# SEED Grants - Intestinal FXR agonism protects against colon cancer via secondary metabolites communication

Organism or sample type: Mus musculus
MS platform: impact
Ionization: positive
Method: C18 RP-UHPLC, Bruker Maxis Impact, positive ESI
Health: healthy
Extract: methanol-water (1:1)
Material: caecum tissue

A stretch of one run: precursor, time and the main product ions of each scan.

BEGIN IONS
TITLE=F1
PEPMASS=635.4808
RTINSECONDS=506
635.481 999
353.228 440
633.465 175
354.229 145
335.215 77
337.233 49
538.521 39
235.131 36
633.519 29
355.234 24
617.398 22
501.803 21
155.006 21
352.211 21
END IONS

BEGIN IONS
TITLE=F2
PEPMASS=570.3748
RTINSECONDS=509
211.133 999
197.116 484
570.376 304
212.135 155
198.121 77
210.126 59
196.111 46
END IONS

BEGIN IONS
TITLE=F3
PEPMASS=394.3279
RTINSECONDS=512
394.327 999
140.069 683
128.071 386
166.086 190
332.325 125
122.062 118
112.074 110
376.324 107
316.294 105
266.277 88
96.078 86
110.064 76
141.072 75
209.081 67
END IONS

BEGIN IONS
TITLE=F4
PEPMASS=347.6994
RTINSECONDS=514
197.117 999
211.132 420
198.119 114
196.108 89
210.122 81
212.132 60
170.149 50
195.099 48
239.110 44
340.189 40
END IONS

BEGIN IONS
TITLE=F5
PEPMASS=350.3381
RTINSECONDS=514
197.117 999
211.132 451
198.121 260
212.135 160
198.182 123
156.138 97
142.124 62
212.197 62
350.341 62
340.680 58
112.073 56
193.155 54
277.132 52
170.148 52
END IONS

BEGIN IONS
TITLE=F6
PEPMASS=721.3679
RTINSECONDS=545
683.228 999
684.234 248
184.071 220
101.071 116
667.199 99
685.220 60
313.267 52
END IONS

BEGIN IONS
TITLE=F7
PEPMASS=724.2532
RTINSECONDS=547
683.232 999
685.225 412
684.235 398
184.070 112
686.237 75
101.071 53
667.194 52
431.277 46
627.157 44
668.193 43
END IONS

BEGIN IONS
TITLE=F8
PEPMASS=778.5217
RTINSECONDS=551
211.133 999
126.023 169
212.137 127
480.279 119
337.259 109
508.507 93
184.074 88
318.163 83
462.258 78
481.281 73
104.991 65
131.090 62
183.124 59
775.566 58
END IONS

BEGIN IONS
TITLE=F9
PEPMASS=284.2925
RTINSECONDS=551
284.292 999
228.893 200
210.881 198
266.279 179
98.098 175
215.887 134
256.890 116
238.249 110
220.869 99
112.112 93
115.966 77
212.882 77
216.979 75
189.002 74
END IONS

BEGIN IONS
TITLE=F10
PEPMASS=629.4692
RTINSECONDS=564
629.471 999
349.234 295
335.216 263
627.461 211
429.291 117
285.013 100
237.225 90
350.239 85
185.150 78
384.327 75
337.223 74
277.223 66
286.007 63
184.888 63
END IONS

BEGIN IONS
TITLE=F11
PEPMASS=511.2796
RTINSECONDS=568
142.937 999
176.120 97
97.064 88
386.267 88
184.889 85
205.099 83
111.086 79
142.967 77
370.229 75
112.120 74
311.218 68
180.877 65
164.105 62
508.338 62
END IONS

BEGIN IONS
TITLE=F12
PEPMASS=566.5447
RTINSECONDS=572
282.276 999
300.288 609
310.307 213
283.290 179
270.279 150
564.549 135
311.311 135
301.289 133
252.262 104
284.808 104
264.269 99
548.526 97
164.918 96
531.529 81
END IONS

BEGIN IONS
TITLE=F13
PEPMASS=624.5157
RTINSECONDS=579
622.024 999
540.002 112
477.990 70
END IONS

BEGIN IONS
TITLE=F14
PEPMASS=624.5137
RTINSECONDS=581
622.026 999
540.004 133
END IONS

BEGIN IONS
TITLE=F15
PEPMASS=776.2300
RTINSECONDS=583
355.069 999
359.024 515
223.061 424
299.059 414
356.069 387
371.100 365
357.061 255
285.009 242
429.085 212
225.042 175
300.055 160
445.120 160
373.075 152
267.000 150
END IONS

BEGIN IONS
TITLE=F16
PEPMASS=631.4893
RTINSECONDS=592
631.488 999
335.217 433
336.216 83
628.757 82
349.229 65
337.233 57
629.466 55
629.423 38
285.045 35
629.101 33
137.089 30
274.936 29
389.191 28
283.050 28
END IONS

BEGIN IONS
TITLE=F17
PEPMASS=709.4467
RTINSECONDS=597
709.449 999
333.237 645
399.199 173
334.241 147
329.177 84
706.491 62
280.227 60
118.087 57
199.044 56
296.267 55
707.528 55
262.219 53
650.479 50
668.238 48
END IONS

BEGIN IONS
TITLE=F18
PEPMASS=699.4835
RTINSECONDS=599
699.483 999
669.472 683
670.476 407
427.249 354
428.256 124
457.263 115
554.444 89
671.482 77
369.249 71
120.005 70
395.264 61
555.460 58
612.471 54
280.255 54
END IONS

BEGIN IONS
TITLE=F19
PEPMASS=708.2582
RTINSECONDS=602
667.235 999
669.232 498
668.238 419
670.237 148
685.250 148
708.255 136
653.199 82
668.734 61
571.269 60
333.064 54
471.332 53
635.201 49
472.352 47
667.766 44
END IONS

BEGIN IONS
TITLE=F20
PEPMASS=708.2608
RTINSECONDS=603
667.234 999
669.231 429
668.237 347
685.246 121
670.237 110
651.205 90
686.247 75
667.734 72
652.201 56
671.207 53
END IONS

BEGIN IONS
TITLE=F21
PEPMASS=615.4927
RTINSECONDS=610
615.491 999
613.477 215
335.255 106
346.317 85
206.892 64
333.243 52
304.981 51
246.225 49
177.088 49
305.166 47
296.926 47
536.495 46
519.294 45
215.183 44
END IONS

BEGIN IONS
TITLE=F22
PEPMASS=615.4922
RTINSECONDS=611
615.490 999
335.251 542
613.481 360
333.238 137
321.250 84
336.264 65
331.229 55
403.135 54
136.078 52
319.229 52
199.074 51
153.067 51
337.328 49
223.020 48
END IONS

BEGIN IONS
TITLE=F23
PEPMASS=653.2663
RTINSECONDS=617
592.526 999
593.524 450
485.355 288
617.443 75
86.099 70
175.128 66
165.086 64
119.002 61
331.204 55
374.315 55
280.262 51
549.302 49
588.472 49
241.091 48
END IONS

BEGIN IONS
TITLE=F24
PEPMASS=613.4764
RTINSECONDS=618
613.479 999
611.464 102
331.226 77
307.260 19
151.114 17
106.075 17
332.229 17
370.237 16
579.429 14
610.317 13
306.298 13
610.358 12
371.243 12
150.137 11
END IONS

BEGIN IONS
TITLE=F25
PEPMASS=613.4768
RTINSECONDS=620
613.477 999
579.431 340
333.241 282
331.221 244
611.463 222
370.235 146
317.205 114
332.226 89
264.269 86
610.374 82
121.109 71
347.089 66
95.118 60
147.063 60
END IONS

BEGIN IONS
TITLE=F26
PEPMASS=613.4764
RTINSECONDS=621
613.477 999
333.238 435
317.211 432
334.238 173
370.233 79
335.261 76
318.209 70
308.264 65
611.494 63
220.137 57
247.236 57
111.082 55
311.138 55
529.538 55
END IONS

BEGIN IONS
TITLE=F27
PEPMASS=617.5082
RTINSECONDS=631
617.509 999
321.238 445
615.486 227
560.502 138
322.243 123
333.243 43
264.236 36
321.298 36
562.498 36
572.471 35
133.084 34
561.509 34
539.997 32
454.274 30
END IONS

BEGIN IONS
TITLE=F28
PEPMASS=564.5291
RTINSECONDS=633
264.267 999
265.268 170
282.283 129
253.271 88
252.266 87
END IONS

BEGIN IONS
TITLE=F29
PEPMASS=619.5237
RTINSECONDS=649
619.524 999
323.249 530
539.999 167
415.968 117
541.009 83
477.979 80
455.984 79
475.996 72
202.937 70
305.996 69
351.963 69
283.212 61
170.031 58
617.437 57
END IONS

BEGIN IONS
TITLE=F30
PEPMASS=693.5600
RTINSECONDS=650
693.558 999
353.264 99
282.049 26
354.278 24
384.307 23
161.053 23
282.106 21
634.486 21
552.538 20
311.303 20
356.102 20
286.176 18
414.345 18
END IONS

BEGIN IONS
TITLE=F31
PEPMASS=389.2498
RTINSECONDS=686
389.249 999
387.269 248
387.233 241
175.115 77
320.142 70
240.007 69
387.196 62
242.077 60
184.883 57
147.088 53
END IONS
